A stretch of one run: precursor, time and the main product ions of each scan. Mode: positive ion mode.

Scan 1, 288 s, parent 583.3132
peak|m/z|norm. int.
1|583.311|100
2|171.137|25
3|581.335|16
4|199.131|12
5|133.086|10
6|580.815|10
7|89.058|9
8|580.301|8
9|580.364|8
10|580.332|8
11|167.107|4
12|177.110|4
13|563.331|4
14|395.206|4

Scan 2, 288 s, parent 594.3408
peak|m/z|norm. int.
1|594.339|100
2|591.406|52
3|591.334|30
4|592.331|28
5|591.854|25
6|171.140|20
7|133.084|20
8|199.137|13
9|592.414|12
10|79.054|11
11|590.848|10
12|89.060|10
13|215.129|9
14|591.463|9

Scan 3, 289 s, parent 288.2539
peak|m/z|norm. int.
1|288.256|100
2|227.200|49
3|88.076|26
4|85.102|16
5|106.092|15
6|217.102|11
7|158.060|11
8|207.102|11
9|237.140|9
10|185.132|9
11|211.060|9
12|233.087|9
13|278.167|9
14|139.031|8

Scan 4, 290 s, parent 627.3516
peak|m/z|norm. int.
1|627.347|100
2|624.030|81
3|625.317|48
4|625.360|33
5|171.139|31
6|624.847|23
7|437.248|22
8|89.062|20
9|624.328|19
10|199.139|19
11|215.134|18
12|622.034|18
13|171.113|15
14|133.085|14

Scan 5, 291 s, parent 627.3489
peak|m/z|norm. int.
1|627.342|100
2|624.040|72
3|171.134|54
4|625.316|49
5|199.129|36
6|215.130|32
7|323.260|24
8|163.113|21
9|624.364|21
10|339.173|19
11|165.089|18
12|265.140|17
13|624.870|16
14|133.083|16

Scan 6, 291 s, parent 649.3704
peak|m/z|norm. int.
1|647.442|100
2|171.139|99
3|646.361|96
4|647.396|91
5|646.425|90
6|89.061|89
7|645.406|88
8|323.259|79
9|459.268|66
10|646.851|66
11|215.128|64
12|616.362|62
13|199.133|50
14|647.326|44

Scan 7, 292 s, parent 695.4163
peak|m/z|norm. int.
1|695.411|100
2|693.386|84
3|692.414|65
4|693.882|65
5|693.431|49
6|692.910|27
7|199.133|26
8|89.062|17
9|227.131|15
10|207.110|13
11|215.128|13
12|640.358|13
13|299.147|12
14|337.242|12

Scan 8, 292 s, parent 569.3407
peak|m/z|norm. int.
1|567.312|100
2|567.350|73
3|109.103|56
4|133.085|44
5|227.132|40
6|409.223|34
7|567.268|31
8|121.103|30
9|566.302|30
10|89.063|30
11|551.350|30
12|123.078|30
13|215.129|28
14|555.315|25

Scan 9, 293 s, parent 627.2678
peak|m/z|norm. int.
1|624.031|100
2|625.325|62
3|627.266|55
4|624.362|39
5|199.133|28
6|227.130|23
7|624.859|19
8|625.028|19
9|133.088|18
10|614.843|18
11|125.097|18
12|611.328|16
13|171.141|16
14|624.308|13

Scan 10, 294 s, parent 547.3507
peak|m/z|norm. int.
1|545.325|100
2|387.240|79
3|359.241|74
4|217.144|56
5|388.242|45
6|529.342|44
7|369.224|40
8|125.095|36
9|143.102|35
10|545.276|34
11|323.257|31
12|544.799|31
13|215.127|29
14|245.141|29

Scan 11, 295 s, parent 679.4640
peak|m/z|norm. int.
1|679.460|100
2|677.389|52
3|676.406|34
4|677.901|16
5|676.872|15
6|133.087|12
7|227.122|12
8|677.441|12
9|659.383|11
10|677.860|11
11|321.256|10
12|184.074|10
13|171.033|9
14|199.142|9

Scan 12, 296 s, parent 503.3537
peak|m/z|norm. int.
1|503.355|100
2|501.334|44
3|89.062|8
4|317.173|6
5|500.295|6
6|215.122|6
7|201.125|6
8|253.087|6
9|433.215|6
10|330.123|5
11|125.093|5
12|135.119|5
13|131.085|5
14|343.193|5

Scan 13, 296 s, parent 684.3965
peak|m/z|norm. int.
1|684.400|100
2|681.345|63
3|682.354|41
4|215.129|22
5|199.134|16
6|321.245|14
7|239.162|14
8|585.336|13
9|681.901|13
10|681.272|11
11|221.135|11
12|681.466|10
13|283.156|10
14|672.384|9

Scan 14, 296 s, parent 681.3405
peak|m/z|norm. int.
1|679.458|100
2|679.397|57
3|89.060|16
4|678.896|14
5|677.888|13
6|678.451|12
7|215.126|11
8|678.393|11
9|207.058|10
10|163.109|9
11|161.094|9
12|151.073|9
13|199.130|9
14|133.091|8

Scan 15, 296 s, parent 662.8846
peak|m/z|norm. int.
1|662.887|100
2|661.369|88
3|659.404|51
4|199.136|49
5|659.370|42
6|657.397|39
7|659.871|39
8|133.083|38
9|411.237|33
10|227.128|31
11|283.151|30
12|580.320|28
13|583.865|28
14|435.231|28

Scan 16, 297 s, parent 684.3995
peak|m/z|norm. int.
1|684.394|100
2|681.349|61
3|215.126|41
4|682.360|28
5|681.901|21
6|681.461|19
7|681.425|18
8|321.244|17
9|239.164|17
10|682.448|13
11|177.116|13
12|221.139|11
13|655.396|10
14|149.136|10

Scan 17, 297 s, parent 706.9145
peak|m/z|norm. int.
1|706.917|100
2|215.129|44
3|704.452|36
4|199.135|31
5|703.408|31
6|239.161|29
7|321.238|22
8|704.392|20
9|705.342|20
10|669.365|17
11|93.066|17
12|419.246|17
13|301.195|16
14|177.111|16

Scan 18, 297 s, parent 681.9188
peak|m/z|norm. int.
1|679.461|100
2|678.901|21
3|678.401|21
4|215.130|17
5|679.908|15
6|679.342|14
7|227.132|12
8|493.256|10
9|371.218|9
10|185.129|8
11|239.166|7
12|500.759|7
13|678.467|7
14|162.091|7

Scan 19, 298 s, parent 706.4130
peak|m/z|norm. int.
1|706.403|100
2|215.127|46
3|703.376|35
4|703.428|34
5|704.440|31
6|199.131|26
7|627.370|20
8|517.263|18
9|677.413|17
10|703.870|17
11|685.390|17
12|703.927|17
13|277.214|16
14|89.061|13

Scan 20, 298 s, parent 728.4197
peak|m/z|norm. int.
1|728.419|100
2|215.127|42
3|726.412|33
4|724.494|20
5|725.371|18
6|725.399|17
7|171.097|16
8|199.129|14
9|689.427|14
10|725.491|13
11|279.192|13
12|723.375|12
13|726.895|12
14|127.070|11

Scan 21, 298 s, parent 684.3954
peak|m/z|norm. int.
1|684.397|100
2|681.341|71
3|682.382|35
4|215.129|32
5|682.352|32
6|681.397|26
7|680.451|23
8|239.160|22
9|89.062|21
10|663.384|17
11|681.473|17
12|665.382|17
13|227.135|16
14|277.214|16

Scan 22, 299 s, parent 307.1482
peak|m/z|norm. int.
1|263.080|100
2|178.090|83
3|245.074|76
4|227.062|58
5|291.187|55
6|261.134|51
7|305.158|49
8|88.041|48
9|222.100|45
10|307.146|44
11|135.115|43
12|259.042|38
13|145.102|35
14|252.178|35

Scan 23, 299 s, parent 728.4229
peak|m/z|norm. int.
1|728.420|100
2|215.129|34
3|726.434|27
4|726.380|26
5|725.488|22
6|707.441|19
7|724.485|19
8|199.131|18
9|323.257|16
10|725.443|16
11|725.912|14
12|151.115|14
13|437.186|14
14|322.244|13

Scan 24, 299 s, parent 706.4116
peak|m/z|norm. int.
1|706.407|100
2|199.135|31
3|704.433|28
4|215.127|25
5|703.936|20
6|703.391|20
7|239.165|13
8|702.900|12
9|167.105|10
10|497.792|10
11|437.189|10
12|659.371|10
13|216.129|10
14|221.138|9

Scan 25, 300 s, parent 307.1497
peak|m/z|norm. int.
1|178.087|100
2|245.070|99
3|291.193|77
4|206.123|71
5|263.082|68
6|179.105|67
7|193.106|67
8|305.171|66
9|125.094|60
10|245.137|56
11|298.147|50
12|305.198|49
13|151.118|48
14|305.283|48

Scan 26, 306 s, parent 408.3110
peak|m/z|norm. int.
1|408.306|100
2|406.228|17
3|406.298|17
4|359.121|13
5|237.039|11
6|163.032|10
7|406.337|10
8|335.187|9
9|321.293|9
10|199.067|8
11|185.139|8
12|349.154|8
13|180.081|8
14|153.056|8

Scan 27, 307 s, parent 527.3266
peak|m/z|norm. int.
1|525.306|100
2|527.320|89
3|524.305|63
4|524.813|43
5|525.350|35
6|89.058|32
7|385.224|30
8|177.115|27
9|369.229|23
10|213.118|22
11|171.104|22
12|133.089|21
13|507.349|21
14|215.126|20

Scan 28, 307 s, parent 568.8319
peak|m/z|norm. int.
1|567.316|100
2|568.831|42
3|566.321|31
4|565.826|22
5|566.828|15
6|89.062|13
7|277.086|13
8|379.207|12
9|167.141|12
10|121.066|11
11|139.114|11
12|125.099|10
13|145.086|10
14|549.295|10

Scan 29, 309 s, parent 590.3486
peak|m/z|norm. int.
1|590.347|100
2|588.350|47
3|587.834|32
4|587.340|29
5|587.403|24
6|133.084|23
7|588.843|13
8|321.240|13
9|323.260|12
10|405.216|12
11|171.093|11
12|339.252|11
13|125.097|10
14|199.135|10

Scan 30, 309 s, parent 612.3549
peak|m/z|norm. int.
1|612.355|100
2|609.350|37
3|610.339|34
4|610.853|20
5|215.129|17
6|199.135|16
7|610.393|15
8|133.083|10
9|609.857|10
10|423.240|10
11|283.176|10
12|87.043|9
13|207.054|9
14|189.111|9

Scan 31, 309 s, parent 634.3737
peak|m/z|norm. int.
1|634.370|100
2|632.366|78
3|631.369|32
4|631.406|26
5|631.870|20
6|321.238|18
7|199.135|17
8|215.127|16
9|618.362|15
10|295.227|13
11|189.109|12
12|335.214|11
13|171.138|10
14|131.072|10

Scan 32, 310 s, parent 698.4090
peak|m/z|norm. int.
1|695.367|100
2|199.134|89
3|695.901|78
4|696.430|67
5|125.097|56
6|696.395|55
7|133.083|54
8|143.106|46
9|227.129|43
10|151.113|37
11|547.308|37
12|255.154|37
13|437.247|37
14|677.398|37

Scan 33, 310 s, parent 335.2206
peak|m/z|norm. int.
1|335.218|100
2|333.200|38
3|147.114|11
4|121.103|10
5|159.115|10
6|194.127|10
7|261.150|9
8|277.156|9
9|97.100|8
10|186.073|8
11|231.175|8
12|322.109|8
13|333.288|8
14|143.101|7

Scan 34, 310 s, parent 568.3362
peak|m/z|norm. int.
1|568.334|100
2|565.321|32
3|566.328|26
4|89.059|19
5|566.298|16
6|566.822|11
7|133.082|10
8|227.131|10
9|199.131|9
10|107.085|9
11|461.274|9
12|139.115|8
13|187.141|8
14|277.222|8

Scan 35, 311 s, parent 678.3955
peak|m/z|norm. int.
1|676.400|100
2|678.401|96
3|675.386|42
4|215.130|25
5|199.135|25
6|658.402|23
7|89.061|19
8|109.100|16
9|321.125|15
10|184.073|14
11|349.168|14
12|101.062|14
13|351.194|13
14|133.092|12

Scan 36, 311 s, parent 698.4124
peak|m/z|norm. int.
1|695.408|100
2|696.380|90
3|215.133|63
4|696.889|51
5|213.151|48
6|336.228|48
7|321.242|45
8|259.156|44
9|199.131|42
10|681.927|40
11|267.149|39
12|151.110|38
13|694.892|38
14|637.384|38

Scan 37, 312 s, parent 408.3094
peak|m/z|norm. int.
1|408.307|100
2|157.103|9
3|354.656|8
4|211.091|7
5|110.068|7
6|239.209|7
7|249.140|6
8|171.047|6
9|297.178|6
10|339.186|6
11|266.148|5
12|365.192|5
13|387.277|5
14|330.236|5

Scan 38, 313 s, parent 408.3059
peak|m/z|norm. int.
1|408.310|100
2|197.095|11
3|389.207|10
4|163.120|10
5|133.086|9
6|135.119|8
7|157.102|8
8|363.210|8
9|202.103|7
10|127.112|7
11|101.053|6
12|161.123|6
13|215.113|6
14|183.029|6

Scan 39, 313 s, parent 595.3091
peak|m/z|norm. int.
1|595.314|100
2|593.349|35
3|133.086|17
4|592.409|13
5|199.129|13
6|592.334|13
7|415.252|13
8|321.248|12
9|407.208|12
10|561.387|9
11|592.659|9
12|137.097|9
13|323.259|8
14|209.118|8

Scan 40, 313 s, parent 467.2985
peak|m/z|norm. int.
1|467.299|100
2|233.154|8
3|367.211|7
4|119.083|6
5|422.284|6
6|465.286|6
7|285.096|5
8|465.314|5
9|365.172|5
10|319.206|5
11|345.156|5
12|424.084|5
13|431.276|5
14|216.085|5

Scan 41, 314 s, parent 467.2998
peak|m/z|norm. int.
1|467.297|100
2|465.277|12
3|155.107|7
4|313.666|7
5|347.256|6
6|414.192|6
7|167.072|6
8|277.251|5
9|139.114|5
10|317.019|5
11|89.059|5
12|340.189|4
13|356.218|4
14|166.090|4

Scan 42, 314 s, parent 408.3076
peak|m/z|norm. int.
1|408.309|100
2|99.046|9
3|119.093|5
4|406.270|5
5|366.210|5
6|376.277|5
7|406.224|5
8|171.111|4
9|207.149|4
10|81.069|4
11|391.342|4
12|335.248|4
13|280.143|4
14|406.754|4

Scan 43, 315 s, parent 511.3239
peak|m/z|norm. int.
1|511.325|100
2|509.313|24
3|508.304|9
4|143.104|6
5|199.136|5
6|239.164|5
7|371.225|5
8|383.222|5
9|493.318|5
10|497.277|5
11|144.075|5
12|159.078|5
13|341.156|4
14|373.248|4

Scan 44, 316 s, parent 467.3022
peak|m/z|norm. int.
1|467.301|100
2|465.278|10
3|191.063|7
4|277.220|7
5|464.301|7
6|321.237|6
7|429.293|6
8|95.085|6
9|199.156|5
10|170.071|5
11|244.873|5
12|279.228|5
13|231.047|5
14|263.161|5

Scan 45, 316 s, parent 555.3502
peak|m/z|norm. int.
1|555.351|100
2|553.334|15
3|553.296|12
4|553.831|8
5|227.124|7
6|442.218|7
7|133.098|6
8|199.128|5
9|221.117|5
10|227.166|5
11|403.157|5
12|137.054|4
13|340.682|4
14|175.115|4

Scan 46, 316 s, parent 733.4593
peak|m/z|norm. int.
1|731.452|100
2|733.460|30
3|731.916|16
4|730.364|15
5|730.440|13
6|730.936|13
7|730.407|12
8|89.064|11
9|199.135|11
10|321.246|11
11|133.086|9
12|730.487|9
13|349.193|8
14|323.258|8

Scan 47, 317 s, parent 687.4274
peak|m/z|norm. int.
1|687.435|100
2|685.394|25
3|684.892|17
4|215.129|16
5|133.089|14
6|199.134|13
7|685.334|13
8|667.382|10
9|447.294|10
10|187.093|8
11|339.257|8
12|683.908|8
13|173.132|8
14|289.182|8

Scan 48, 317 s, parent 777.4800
peak|m/z|norm. int.
1|775.480|100
2|777.486|83
3|774.475|16
4|321.242|15
5|775.955|13
6|773.445|13
7|133.084|11
8|89.060|10
9|215.132|10
10|746.447|10
11|611.350|9
12|774.978|9
13|659.424|8
14|681.449|8

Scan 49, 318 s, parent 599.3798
peak|m/z|norm. int.
1|599.377|100
2|597.364|15
3|596.342|13
4|227.127|8
5|133.088|8
6|597.306|7
7|177.115|7
8|337.277|7
9|107.085|7
10|596.850|7
11|583.358|7
12|199.131|7
13|441.240|6
14|437.229|6

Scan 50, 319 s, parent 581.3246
peak|m/z|norm. int.
1|579.355|100
2|579.307|60
3|393.221|46
4|199.128|29
5|133.105|28
6|215.139|27
7|89.066|27
8|562.349|23
9|578.851|23
10|235.126|23
11|259.204|21
12|578.327|21
13|153.087|20
14|162.134|20

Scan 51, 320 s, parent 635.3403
peak|m/z|norm. int.
1|635.341|100
2|633.361|44
3|633.417|36
4|632.849|22
5|632.363|21
6|199.134|15
7|321.246|13
8|632.411|13
9|183.138|13
10|319.216|12
11|632.325|11
12|619.363|11
13|227.058|10
14|324.179|10

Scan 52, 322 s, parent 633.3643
peak|m/z|norm. int.
1|633.362|100
2|631.335|40
3|630.361|38
4|337.239|31
5|631.862|30
6|631.426|25
7|631.380|24
8|191.105|21
9|193.122|19
10|630.402|19
11|325.280|17
12|199.127|16
13|621.849|16
14|95.085|16

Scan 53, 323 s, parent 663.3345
peak|m/z|norm. int.
1|663.335|100
2|661.382|18
3|133.090|16
4|660.392|13
5|337.239|12
6|87.043|11
7|660.872|8
8|315.196|7
9|475.228|7
10|361.203|7
11|184.072|7
12|659.907|6
13|335.163|6
14|656.848|6

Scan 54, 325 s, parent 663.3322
peak|m/z|norm. int.
1|663.336|100
2|661.393|23
3|660.393|12
4|475.226|9
5|357.145|9
6|215.125|8
7|227.125|8
8|179.137|7
9|337.230|7
10|184.072|7
11|547.301|6
12|87.049|6
13|363.169|6
14|390.744|6

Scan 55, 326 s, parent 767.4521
peak|m/z|norm. int.
1|767.456|100
2|764.951|31
3|765.419|20
4|763.952|19
5|177.111|18
6|764.430|18
7|765.468|17
8|189.115|16
9|579.357|15
10|764.474|15
11|764.391|15
12|353.225|13
13|763.457|12
14|511.322|12

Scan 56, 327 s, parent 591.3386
peak|m/z|norm. int.
1|589.399|100
2|589.328|89
3|189.117|51
4|227.127|45
5|588.366|42
6|215.124|36
7|410.325|33
8|400.242|30
9|571.343|27
10|167.108|27
11|303.193|27
12|199.131|27
13|416.232|26
14|133.084|26

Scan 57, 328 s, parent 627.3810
peak|m/z|norm. int.
1|624.031|100
2|625.363|60
3|624.348|54
4|625.319|53
5|439.269|48
6|625.032|36
7|277.213|25
8|315.203|24
9|603.365|18
10|610.367|18
11|478.995|18
12|623.876|18
13|168.134|17
14|81.070|15

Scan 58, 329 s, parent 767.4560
peak|m/z|norm. int.
1|767.450|100
2|765.433|43
3|763.447|26
4|765.486|21
5|765.377|15
6|764.453|14
7|133.088|14
8|227.126|14
9|397.218|13
10|764.959|13
11|171.102|11
12|765.932|11
13|764.912|11
14|425.224|10

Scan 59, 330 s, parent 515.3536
peak|m/z|norm. int.
1|515.350|100
2|513.343|74
3|89.057|12
4|496.329|12
5|512.341|10
6|249.147|9
7|327.186|9
8|414.255|8
9|319.227|7
10|402.215|7
11|371.219|7
12|395.294|7
13|369.235|7
14|493.259|7

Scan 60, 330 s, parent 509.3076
peak|m/z|norm. int.
1|509.307|100
2|89.060|13
3|507.311|13
4|471.344|12
5|149.116|12
6|506.324|10
7|151.076|9
8|123.020|8
9|165.129|8
10|419.196|7
11|507.803|7
12|305.242|7
13|145.105|6
14|175.147|6

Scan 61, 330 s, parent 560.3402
peak|m/z|norm. int.
1|560.335|100
2|557.361|67
3|133.085|58
4|557.826|31
5|209.159|30
6|558.362|28
7|345.206|22
8|548.314|20
9|503.304|20
10|502.287|19
11|243.215|18
12|227.127|17
13|261.216|16
14|155.103|16

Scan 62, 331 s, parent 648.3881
peak|m/z|norm. int.
1|648.385|100
2|645.385|50
3|646.385|34
4|645.879|31
5|305.246|30
6|133.083|24
7|259.164|17
8|261.223|16
9|323.257|15
10|333.207|15
11|215.125|14
12|319.215|13
13|306.248|13
14|249.157|12

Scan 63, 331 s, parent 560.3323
peak|m/z|norm. int.
1|560.335|100
2|557.355|77
3|558.361|29
4|557.316|23
5|133.087|21
6|543.370|17
7|177.111|15
8|207.048|14
9|145.101|13
10|191.138|12
11|117.086|12
12|404.249|11
13|523.378|11
14|537.306|11

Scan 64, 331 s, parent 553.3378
peak|m/z|norm. int.
1|553.335|100
2|133.084|16
3|551.321|16
4|305.244|10
5|325.269|9
6|550.328|8
7|519.371|8
8|227.164|7
9|243.214|7
10|329.703|7
11|127.111|7
12|508.303|7
13|221.138|7
14|478.281|6

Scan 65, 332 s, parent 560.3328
peak|m/z|norm. int.
1|560.334|100
2|557.361|27
3|557.330|26
4|540.348|11
5|558.359|10
6|542.342|10
7|558.315|10
8|305.246|10
9|177.113|9
10|540.847|9
11|87.045|8
12|557.822|8
13|89.063|8
14|163.115|8

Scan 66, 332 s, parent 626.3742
peak|m/z|norm. int.
1|623.029|100
2|624.033|36
3|626.376|25
4|541.010|10
5|623.370|9
6|622.024|8
7|245.937|7
8|559.023|7
9|274.931|5
10|622.900|5
11|267.939|5
12|393.973|4
13|244.912|4
14|225.928|4

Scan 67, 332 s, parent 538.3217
peak|m/z|norm. int.
1|538.319|100
2|535.306|25
3|523.374|21
4|261.215|19
5|107.081|16
6|535.814|16
7|133.083|15
8|305.246|13
9|518.333|13
10|536.813|12
11|385.192|12
12|536.304|12
13|225.188|11
14|143.107|11

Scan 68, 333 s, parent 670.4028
peak|m/z|norm. int.
1|670.399|100
2|667.382|31
3|668.361|29
4|668.389|26
5|133.084|24
6|650.409|21
7|667.899|18
8|305.256|17
9|525.303|16
10|668.875|14
11|650.898|13
12|211.131|12
13|261.219|12
14|233.145|11

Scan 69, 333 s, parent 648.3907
peak|m/z|norm. int.
1|648.382|100
2|645.381|40
3|646.402|32
4|259.165|15
5|89.059|14
6|646.884|13
7|199.135|11
8|277.226|11
9|260.173|10
10|645.849|10
11|645.886|10
12|645.914|10
13|145.092|10
14|171.098|9

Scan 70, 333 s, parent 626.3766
peak|m/z|norm. int.
1|623.031|100
2|626.376|29
3|624.037|26
4|541.016|6
5|606.376|6
6|245.931|6
7|624.365|6
8|305.244|6
9|623.357|6
10|540.007|5
11|477.999|4
12|559.021|4

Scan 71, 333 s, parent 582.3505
peak|m/z|norm. int.
1|582.349|100
2|579.338|27
3|562.354|14
4|305.249|11
5|580.349|9
6|579.834|9
7|133.084|8
8|149.132|7
9|562.865|6
10|89.057|5
11|145.100|5
12|580.844|4
13|323.263|4
14|261.215|4

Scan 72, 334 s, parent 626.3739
peak|m/z|norm. int.
1|623.030|100
2|626.375|28
3|624.033|18
4|541.014|9
5|245.940|7
6|622.024|7
7|305.250|6
8|623.342|5
9|287.947|5
10|247.930|5
11|624.369|4

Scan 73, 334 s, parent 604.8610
peak|m/z|norm. int.
1|604.861|100
2|603.346|32
3|305.247|31
4|601.367|27
5|602.385|19
6|243.208|18
7|602.853|18
8|601.837|16
9|133.084|13
10|585.325|13
11|425.340|12
12|89.058|12
13|584.372|11
14|139.072|11

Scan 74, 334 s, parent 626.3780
peak|m/z|norm. int.
1|623.032|100
2|626.374|27
3|624.031|17
4|541.015|12
5|622.025|6
6|291.932|6
7|245.935|5
8|623.370|5
9|305.247|4
10|559.026|4
11|540.002|4

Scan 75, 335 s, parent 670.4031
peak|m/z|norm. int.
1|670.403|100
2|305.250|22
3|668.418|20
4|667.387|18
5|668.378|17
6|667.892|14
7|133.087|12
8|667.430|11
9|177.139|11
10|177.111|11
11|650.399|10
12|167.109|10
13|341.268|9
14|79.055|8

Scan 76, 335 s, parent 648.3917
peak|m/z|norm. int.
1|648.389|100
2|628.389|24
3|645.381|23
4|305.249|17
5|89.060|14
6|133.085|13
7|646.878|13
8|646.410|12
9|306.253|12
10|628.898|11
11|215.129|9
12|645.882|8
13|470.343|7
14|177.112|7

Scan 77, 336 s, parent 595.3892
peak|m/z|norm. int.
1|89.057|100
2|305.251|93
3|593.329|79
4|592.417|69
5|595.396|64
6|337.272|60
7|592.346|53
8|586.355|50
9|593.294|47
10|338.246|45
11|199.126|45
12|177.115|43
13|413.331|42
14|350.178|38

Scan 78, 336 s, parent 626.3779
peak|m/z|norm. int.
1|623.032|100
2|624.034|25
3|626.374|25
4|623.357|7
5|541.010|7
6|624.361|6
7|305.248|4
8|245.937|4

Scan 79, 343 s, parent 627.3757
peak|m/z|norm. int.
1|627.382|100
2|625.368|42
3|624.036|27
4|625.865|24
5|624.873|20
6|307.258|16
7|624.375|14
8|89.059|13
9|607.389|11
10|133.084|10
11|321.240|9
12|607.898|9
13|301.216|9
14|199.136|8

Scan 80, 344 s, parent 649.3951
peak|m/z|norm. int.
1|649.395|100
2|647.383|48
3|338.270|35
4|307.263|28
5|647.879|23
6|646.380|19
7|321.244|13
8|629.396|12
9|308.268|12
10|177.113|12
11|646.897|9
12|89.061|9
13|335.222|7
14|335.258|6

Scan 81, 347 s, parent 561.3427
peak|m/z|norm. int.
1|561.345|100
2|559.329|31
3|307.258|26
4|308.268|14
5|558.336|14
6|558.828|12
7|559.838|10
8|263.243|9
9|321.243|9
10|215.126|8
11|447.255|8
12|177.162|7
13|133.085|7
14|143.106|6

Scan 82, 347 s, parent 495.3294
peak|m/z|norm. int.
1|495.326|100
2|277.215|8
3|305.243|6
4|307.259|6
5|419.171|6
6|492.291|5
7|493.292|5
8|493.789|5
9|133.088|5
10|401.183|5
11|493.362|5
12|207.178|3
13|492.780|3
14|437.245|3

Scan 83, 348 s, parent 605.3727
peak|m/z|norm. int.
1|605.368|100
2|307.263|23
3|603.352|16
4|603.849|12
5|133.087|11
6|602.362|9
7|602.868|7
8|137.134|6
9|308.268|5
10|321.241|5
11|245.228|5
12|338.265|5
13|585.380|5
14|427.348|4

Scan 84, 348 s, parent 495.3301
peak|m/z|norm. int.
1|495.326|100
2|492.301|13
3|492.794|10
4|493.325|8
5|133.089|8
6|493.357|6
7|419.182|6
8|258.999|5
9|81.072|5
10|104.110|5
11|149.132|5
12|321.237|5
13|263.248|5
14|492.368|5

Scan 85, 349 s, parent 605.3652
peak|m/z|norm. int.
1|605.366|100
2|307.263|25
3|603.853|20
4|603.405|13
5|89.061|12
6|603.357|12
7|602.356|12
8|133.085|7
9|177.112|7
10|245.221|6
11|602.867|5
12|585.860|5
13|338.266|5
14|323.253|4

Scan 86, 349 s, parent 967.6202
peak|m/z|norm. int.
1|967.618|100
2|965.589|16
3|963.574|14
4|964.597|7
5|963.677|4
6|385.176|3
7|965.660|3
8|928.644|3
9|783.955|3
10|307.263|2
11|365.218|2
12|137.060|2
13|823.487|2
14|964.501|2

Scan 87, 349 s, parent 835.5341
peak|m/z|norm. int.
1|835.536|100
2|831.505|13
3|833.540|12
4|832.510|11
5|307.260|8
6|833.461|8
7|317.293|7
8|133.078|7
9|199.128|7
10|221.137|5
11|385.179|5
12|651.356|5
13|796.468|5
14|177.113|5

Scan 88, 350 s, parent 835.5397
peak|m/z|norm. int.
1|835.535|100
2|833.521|15
3|832.510|13
4|831.998|9
5|307.262|8
6|831.511|8
7|831.445|4
8|796.531|4
9|133.083|4
10|133.064|4
11|503.324|3
12|583.331|3
13|237.153|3
14|346.215|3

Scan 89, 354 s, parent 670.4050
peak|m/z|norm. int.
1|670.398|100
2|668.421|32
3|667.385|24
4|307.264|22
5|323.260|19
6|177.114|19
7|283.172|17
8|667.912|15
9|629.406|13
10|371.238|12
11|101.061|12
12|627.393|11
13|137.138|11
14|199.172|11

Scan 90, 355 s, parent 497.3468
peak|m/z|norm. int.
1|497.347|100
2|495.332|24
3|494.301|8
4|184.073|8
5|307.264|5
6|240.987|5
7|305.248|4
8|397.173|4
9|177.105|3
10|89.060|3
11|494.793|3
12|433.193|3
13|131.074|2
14|236.148|2

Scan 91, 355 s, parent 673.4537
peak|m/z|norm. int.
1|673.447|100
2|670.403|61
3|670.901|39
4|671.426|38
5|323.256|17
6|669.420|14
7|671.891|13
8|324.260|10
9|199.131|9
10|133.088|9
11|89.060|8
12|307.268|7
13|215.098|7
14|183.136|6
